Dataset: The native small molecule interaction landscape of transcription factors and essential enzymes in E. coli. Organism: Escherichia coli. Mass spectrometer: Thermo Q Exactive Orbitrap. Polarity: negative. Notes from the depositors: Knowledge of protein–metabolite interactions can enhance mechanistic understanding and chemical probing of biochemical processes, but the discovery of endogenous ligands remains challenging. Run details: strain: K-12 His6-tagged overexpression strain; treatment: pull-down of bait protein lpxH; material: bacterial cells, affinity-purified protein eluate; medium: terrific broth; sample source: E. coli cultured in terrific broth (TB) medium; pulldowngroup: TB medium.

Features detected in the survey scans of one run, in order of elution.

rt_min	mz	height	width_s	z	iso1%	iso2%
1.21	295.405	7.7e4	11	-	-	-
1.21	191.957	6.9e4	9	-	-	-
1.21	569.805	6.2e4	8	-	-	-
1.23	384.875	1.2e5	17	-	-	-
1.23	438.860	5.4e4	13	-	-	-
1.25	238.928	1.0e5	23	-	-	-
1.25	144.110	6.1e4	14	-	-	-
1.25	111.019	4.6e4	379	-	-	-
1.27	147.019	7.5e4	430	-	-	-
1.27	162.904	4.0e4	14	-	-	-
1.29	135.893	1.1e5	20	-	-	-
1.29	199.954	6.3e4	19	-	-	-
1.29	145.086	5.9e4	47	-	-	-
1.29	296.907	4.9e4	8	-	-	-
1.29	313.918	4.5e4	11	-	-	-
1.31	390.831	6.1e4	23	-	-	-
1.33	135.065	1.2e5	66	-	-	-
1.33	217.071	4.4e4	27	-	-	-
1.33	116.070	4.3e4	52	-	-	-
1.33	449.860	4.0e4	7	-	-	-
1.37	125.898	7.9e4	8	-	-	-
1.37	324.859	3.5e4	18	-	-	-
1.39	244.874	1.0e5	41	-	-	-
1.39	284.867	9.2e4	25	-	-	-
1.39	147.029	6.0e4	35	-	-	-
1.39	350.838	4.1e4	18	-	-	-
1.39	959.668	3.9e4	14	-	-	-
1.39	218.895	3.3e4	24	-	-	-
1.41	112.039	5.0e4	386	-	-	-
1.41	135.944	2.8e4	15	-	-	-
1.41	223.118	2.7e4	30	-	-	-
1.43	1032.646	2.9e4	7	-	-	-
1.43	964.683	2.7e4	6	-	-	-
1.45	178.902	1.2e5	50	-	-	-
1.45	191.055	4.7e4	28	-	-	-
1.45	203.055	4.2e4	30	-	-	-
1.45	113.034	3.2e4	337	-	-	-
1.45	180.951	3.0e4	25	-	-	-
1.47	136.961	8.4e4	43	-	-	-
1.47	118.040	2.5e4	322	-	-	-
1.47	200.173	2.3e4	211	-	-	-
1.51	118.941	2.8e4	49	-	-	-
1.51	177.055	1.8e4	15	-	-	-
1.53	200.056	4.9e4	29	-	-	-
1.53	169.848	3.2e4	16	-	-	-
1.53	143.914	2.5e4	13	-	-	-
1.53	171.029	2.0e4	30	-	-	-
1.55	277.129	9.8e4	18	-	-	-
1.55	125.899	9.2e4	15	-	-	-
1.55	198.040	7.1e4	14	-	-	-
1.55	219.087	4.9e4	29	-	-	-
1.55	245.102	4.8e4	25	-	-	-
1.55	261.134	4.3e4	17	-	-	-
1.55	259.118	4.2e4	31	-	-	-
1.55	214.832	3.9e4	11	-	-	-
1.55	275.113	2.8e4	16	-	-	-
1.55	273.098	2.7e4	13	-	-	-
1.55	201.095	2.6e4	15	-	-	-
1.55	167.850	2.3e4	18	-	-	-
1.55	216.087	2.2e4	13	-	-	-
1.55	241.071	2.0e4	11	-	-	-
1.57	156.920	5.4e4	72	-	-	-
1.57	289.129	4.0e4	21	-	-	-
1.61	168.029	3.3e4	19	-	-	-
1.64	228.124	2.2e4	13	-	-	-
1.66	152.034	5.2e4	23	-	-	-
1.66	126.091	4.8e4	21	-	-	-
1.66	158.045	1.8e4	15	-	-	-
1.66	686.776	1.4e4	10	-	-	-
1.68	125.899	6.4e4	10	-	-	-
1.68	162.048	1.9e4	22	-	-	-
1.70	156.954	1.7e4	22	-	-	-
1.72	234.932	2.2e4	41	-	-	-
1.72	125.034	1.8e4	156	-	-	-
1.74	190.980	1.9e4	82	-	-	-
1.74	237.134	1.9e4	169	-	-	-
1.74	368.383	1.8e4	22	-	-	-
1.74	189.127	1.4e4	10	-	-	-
1.74	653.794	1.4e4	11	-	-	-
1.76	283.191	1.8e4	17	-	-	-
1.76	214.942	1.8e4	42	-	-	-
1.78	1037.657	1.5e4	14	-	-	-
1.78	176.894	1.4e4	50	-	-	-
1.83	125.899	2.6e4	10	-	-	-
1.85	159.083	1.2e4	33	-	-	-
1.87	306.859	2.6e4	75	-	-	-
1.87	585.788	1.9e4	28	-	-	-
1.87	179.055	1.4e4	31	-	-	-
1.89	109.039	1.3e4	45	-	-	-
1.95	620.782	1.5e4	24	-	-	-
1.95	526.828	1.4e4	5	-	-	-
1.97	168.019	1.1e4	12	-	-	-
2.02	281.878	3.2e4	105	-	-	-
2.02	321.870	2.1e4	95	-	-	-
2.02	125.899	1.7e4	15	-	-	-
2.06	408.854	1.9e4	35	-	-	-
2.06	640.780	1.4e4	19	-	-	-
2.06	693.761	1.3e4	9	-	-	-
2.06	402.006	1.1e4	6	-	-	-
2.08	280.880	2.7e4	106	-	-	-
